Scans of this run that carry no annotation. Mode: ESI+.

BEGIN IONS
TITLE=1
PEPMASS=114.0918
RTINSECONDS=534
96.079 135
114.093 999
END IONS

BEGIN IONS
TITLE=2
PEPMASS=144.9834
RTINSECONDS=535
102.068 144
103.953 111
121.965 962
123.967 161
131.965 157
144.981 999
END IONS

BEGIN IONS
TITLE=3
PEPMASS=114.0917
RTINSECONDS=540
113.106 133
114.093 999
END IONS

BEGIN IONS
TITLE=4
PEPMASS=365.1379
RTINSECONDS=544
80.945 113
101.060 171
157.120 158
320.864 62
365.139 999
END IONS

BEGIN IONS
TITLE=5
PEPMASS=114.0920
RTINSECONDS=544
86.076 33
114.092 999
END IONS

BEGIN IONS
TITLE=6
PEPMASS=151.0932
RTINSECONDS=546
110.075 951
124.083 880
134.062 999
END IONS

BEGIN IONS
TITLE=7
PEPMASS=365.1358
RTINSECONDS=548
176.980 648
190.919 783
249.153 684
311.007 522
319.143 657
320.857 999
363.208 576
END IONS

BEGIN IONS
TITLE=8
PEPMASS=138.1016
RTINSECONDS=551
79.022 145
110.070 160
120.022 152
138.101 999
END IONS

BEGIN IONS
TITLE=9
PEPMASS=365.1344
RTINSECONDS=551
237.153 528
347.308 236
363.178 386
363.208 118
363.337 339
365.139 999
END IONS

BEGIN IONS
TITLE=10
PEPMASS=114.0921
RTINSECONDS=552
113.069 196
114.092 999
114.274 20
END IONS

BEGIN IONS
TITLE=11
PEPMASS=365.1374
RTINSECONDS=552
79.917 24
198.853 124
209.915 129
225.014 79
251.181 45
349.260 65
365.133 999
END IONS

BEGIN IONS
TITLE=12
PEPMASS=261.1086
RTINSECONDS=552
183.091 999
190.874 807
203.061 819
214.081 832
220.183 884
222.976 884
245.159 896
252.050 243
END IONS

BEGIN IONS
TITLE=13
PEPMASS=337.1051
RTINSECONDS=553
90.975 152
201.070 132
213.000 36
261.256 108
321.146 77
332.891 127
335.211 46
337.103 999
END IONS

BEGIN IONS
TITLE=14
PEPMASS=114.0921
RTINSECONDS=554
113.081 22
113.126 33
114.065 78
114.090 999
114.124 91
END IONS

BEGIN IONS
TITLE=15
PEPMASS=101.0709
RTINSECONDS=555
100.078 97
100.512 29
100.982 100
101.070 999
END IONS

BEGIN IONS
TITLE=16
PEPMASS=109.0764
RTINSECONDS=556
101.512 150
109.074 999
END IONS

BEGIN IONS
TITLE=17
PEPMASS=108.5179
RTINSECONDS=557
100.504 999
END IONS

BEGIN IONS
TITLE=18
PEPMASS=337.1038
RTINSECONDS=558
190.904 289
231.930 27
253.104 59
319.005 75
334.141 108
335.175 47
337.106 999
END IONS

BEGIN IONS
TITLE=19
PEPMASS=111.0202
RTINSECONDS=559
98.009 999
END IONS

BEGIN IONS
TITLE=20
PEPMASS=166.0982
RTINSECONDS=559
124.099 270
125.086 765
127.047 247
149.079 281
166.102 999
END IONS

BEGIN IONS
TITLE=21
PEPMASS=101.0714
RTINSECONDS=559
82.943 131
101.071 999
END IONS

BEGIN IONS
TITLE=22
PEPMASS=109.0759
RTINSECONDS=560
99.512 169
99.612 29
109.076 999
END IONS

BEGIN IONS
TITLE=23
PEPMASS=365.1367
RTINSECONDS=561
115.076 222
158.964 56
175.035 187
196.867 80
296.862 115
300.993 42
346.302 131
365.137 999
END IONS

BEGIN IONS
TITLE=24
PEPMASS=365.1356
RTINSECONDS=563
172.113 245
190.852 91
243.104 197
254.121 219
321.108 197
322.856 167
327.822 184
363.220 316
365.135 999
END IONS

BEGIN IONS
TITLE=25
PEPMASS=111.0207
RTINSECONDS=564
110.075 999
111.055 283
111.074 158
111.093 444
END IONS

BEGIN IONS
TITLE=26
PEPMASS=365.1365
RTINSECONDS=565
127.149 152
226.098 133
241.097 118
363.131 280
365.131 999
END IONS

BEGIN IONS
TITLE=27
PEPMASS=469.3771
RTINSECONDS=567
138.909 141
217.146 137
227.221 186
239.176 184
318.796 110
467.367 99
469.379 999
END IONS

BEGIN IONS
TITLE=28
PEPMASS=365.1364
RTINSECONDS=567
115.073 150
158.964 114
163.036 152
349.257 173
349.281 110
361.106 63
363.182 31
365.138 999
END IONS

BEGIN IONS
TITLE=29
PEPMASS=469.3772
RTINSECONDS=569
132.985 507
150.996 666
163.143 564
206.136 774
226.952 391
240.985 601
287.178 999
288.183 623
355.186 463
358.082 405
390.863 137
429.028 369
467.362 340
END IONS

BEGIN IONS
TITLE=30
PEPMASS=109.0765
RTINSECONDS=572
108.518 332
109.076 999
109.400 40
END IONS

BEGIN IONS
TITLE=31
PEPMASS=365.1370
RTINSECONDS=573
185.889 163
197.005 48
208.891 156
363.127 71
363.254 69
365.138 999
END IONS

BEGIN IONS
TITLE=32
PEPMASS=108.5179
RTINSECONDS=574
91.052 999
100.507 747
END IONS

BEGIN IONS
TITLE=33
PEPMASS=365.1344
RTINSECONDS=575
158.962 89
190.904 126
198.879 34
207.143 130
226.949 24
262.112 96
294.953 85
301.993 44
349.311 115
350.260 109
363.209 77
363.310 153
365.138 999
END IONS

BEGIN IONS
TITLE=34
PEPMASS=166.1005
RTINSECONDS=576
107.966 161
124.087 575
166.100 999
END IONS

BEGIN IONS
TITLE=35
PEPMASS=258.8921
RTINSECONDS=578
90.977 999
132.989 200
177.111 264
190.126 282
211.971 200
214.918 64
216.113 188
217.131 282
239.008 182
241.130 264
242.135 313
251.959 291
257.144 237
END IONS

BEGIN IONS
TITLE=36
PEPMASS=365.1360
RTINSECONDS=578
172.111 171
184.986 53
208.892 304
221.099 267
289.134 248
347.319 233
363.255 164
365.141 999
END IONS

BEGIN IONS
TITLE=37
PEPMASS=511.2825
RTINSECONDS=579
142.939 999
158.960 59
160.958 141
175.952 43
178.978 42
183.947 91
185.959 92
248.233 95
254.250 127
293.132 133
344.765 113
351.258 123
365.148 105
396.280 73
413.324 98
466.756 108
469.369 119
509.262 102
END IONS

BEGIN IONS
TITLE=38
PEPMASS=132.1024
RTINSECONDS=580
86.096 422
132.101 999
END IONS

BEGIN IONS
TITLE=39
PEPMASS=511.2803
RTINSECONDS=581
107.969 117
142.938 999
148.040 154
151.110 88
160.950 81
180.871 68
254.252 144
255.189 96
281.290 96
282.277 63
299.297 89
311.317 84
349.213 55
371.205 66
393.205 63
430.862 85
439.885 130
444.321 74
469.342 66
469.376 211
489.819 71
509.503 232
END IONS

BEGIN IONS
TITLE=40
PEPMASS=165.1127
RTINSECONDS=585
78.931 599
121.076 999
124.090 663
148.089 754
END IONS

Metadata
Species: Homo sapiens
Instrument: maXis
Study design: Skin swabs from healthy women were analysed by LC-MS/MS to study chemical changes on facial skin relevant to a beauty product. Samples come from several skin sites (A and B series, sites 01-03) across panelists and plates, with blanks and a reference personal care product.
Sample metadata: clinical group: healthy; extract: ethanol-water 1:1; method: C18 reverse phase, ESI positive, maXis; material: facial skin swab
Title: Shiseido skin samples
Repository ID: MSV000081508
